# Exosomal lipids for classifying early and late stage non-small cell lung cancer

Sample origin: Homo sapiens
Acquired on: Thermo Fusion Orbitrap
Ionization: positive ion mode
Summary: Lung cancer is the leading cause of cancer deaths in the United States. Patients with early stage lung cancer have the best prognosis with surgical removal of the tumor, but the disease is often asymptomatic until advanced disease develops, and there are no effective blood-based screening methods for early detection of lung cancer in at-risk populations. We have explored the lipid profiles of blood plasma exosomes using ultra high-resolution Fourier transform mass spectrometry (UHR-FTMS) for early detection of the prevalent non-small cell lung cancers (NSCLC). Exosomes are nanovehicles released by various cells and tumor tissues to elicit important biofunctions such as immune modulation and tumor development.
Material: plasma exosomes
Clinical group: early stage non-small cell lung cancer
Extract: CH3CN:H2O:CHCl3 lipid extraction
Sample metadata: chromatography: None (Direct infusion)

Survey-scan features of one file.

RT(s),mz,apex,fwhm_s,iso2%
430,288.922,4.9e4,70,-
435,496.304,5.3e4,118,-
435,369.384,4.6e4,54,-
435,926.817,4.3e4,43,-
435,386.326,4.3e4,65,-
440,504.858,6.8e4,86,-
440,596.899,6.4e4,215,-
440,676.864,5.4e4,86,-
440,211.133,5.4e4,194,-
440,281.175,5.3e4,48,-
440,709.136,4.9e4,178,-
440,669.180,4.2e4,27,-
446,286.201,4.9e4,65,-
451,781.555,6.8e4,210,-
451,281.211,5.4e4,92,-
451,227.128,5.1e4,75,-
451,610.540,4.5e4,65,-
456,812.616,1.7e5,43,-
456,503.325,1.3e5,135,-
456,594.509,9.9e4,81,-
456,1058.919,9.1e4,59,-
456,597.449,7.8e4,253,-
456,904.745,6.6e4,48,-
456,818.723,6.4e4,97,-
456,313.201,5.4e4,27,-
456,653.503,5.3e4,65,-
456,271.319,5.3e4,194,-
456,551.632,5.2e4,145,-
456,1197.386,5.2e4,32,-
456,413.266,5.1e4,75,-
456,227.164,5.0e4,167,-
456,862.786,5.0e4,167,-
456,255.123,5.0e4,38,-
456,853.805,4.9e4,65,-
456,592.494,4.9e4,108,-
456,210.121,4.8e4,102,-
456,612.556,4.6e4,129,-
456,284.295,4.5e4,54,-
456,611.501,4.5e4,32,-
456,883.771,4.5e4,92,-
456,180.138,4.3e4,43,-
456,504.280,4.2e4,65,-
456,532.411,4.2e4,43,-
462,173.449,1.4e5,92,-
462,329.243,5.4e4,156,-
462,233.154,4.5e4,59,-
462,505.322,4.3e4,70,-
462,291.145,4.0e4,81,-
473,881.757,1.7e5,81,-
473,768.590,5.1e4,151,-
483,436.870,5.0e4,43,-
489,338.238,5.3e4,118,-
489,540.426,5.0e4,92,-
494,393.755,4.1e4,43,-
500,566.463,5.0e4,124,-
500,280.162,4.1e4,59,-
500,825.694,3.8e4,59,-
505,664.887,4.9e4,75,-
505,200.201,4.5e4,27,-
505,653.503,4.5e4,48,-
505,766.575,3.9e4,54,-
510,584.357,6.5e4,178,-
510,305.288,5.4e4,285,-
510,670.510,5.0e4,75,-
510,609.389,4.6e4,113,-
510,835.757,4.3e4,70,-
527,1196.824,4.8e4,81,-
527,283.263,4.5e4,97,-
548,288.922,4.8e4,54,-
548,200.201,4.0e4,27,-
553,654.515,4.7e4,81,-
553,686.200,4.5e4,54,-
553,511.328,4.5e4,27,-
553,489.394,4.4e4,70,-
553,768.590,4.2e4,38,-
553,757.557,3.9e4,22,-
553,220.182,3.7e4,38,-
559,257.247,9.7e4,32,-
559,698.255,5.1e4,97,-
564,669.180,6.0e4,38,-
564,447.904,5.4e4,108,-
564,499.905,4.9e4,54,-
564,410.472,4.6e4,108,-
564,776.599,4.2e4,75,-
564,298.274,4.1e4,43,-
564,329.243,3.4e4,43,-
570,611.501,4.3e4,43,-
570,739.650,4.2e4,86,-
575,452.278,3.8e4,48,-
575,609.389,3.7e4,59,-
575,759.587,3.7e4,54,-
580,900.801,3.3e5,118,-
580,761.588,2.9e5,43,-
580,862.684,5.0e4,43,-
580,275.162,4.1e4,38,-
580,180.138,3.8e4,43,-
586,503.324,1.1e5,32,-
586,641.606,4.1e4,43,-
591,874.786,6.9e5,43,-
591,566.463,4.7e4,54,-
591,433.331,4.3e4,32,-
591,280.162,3.7e4,43,-
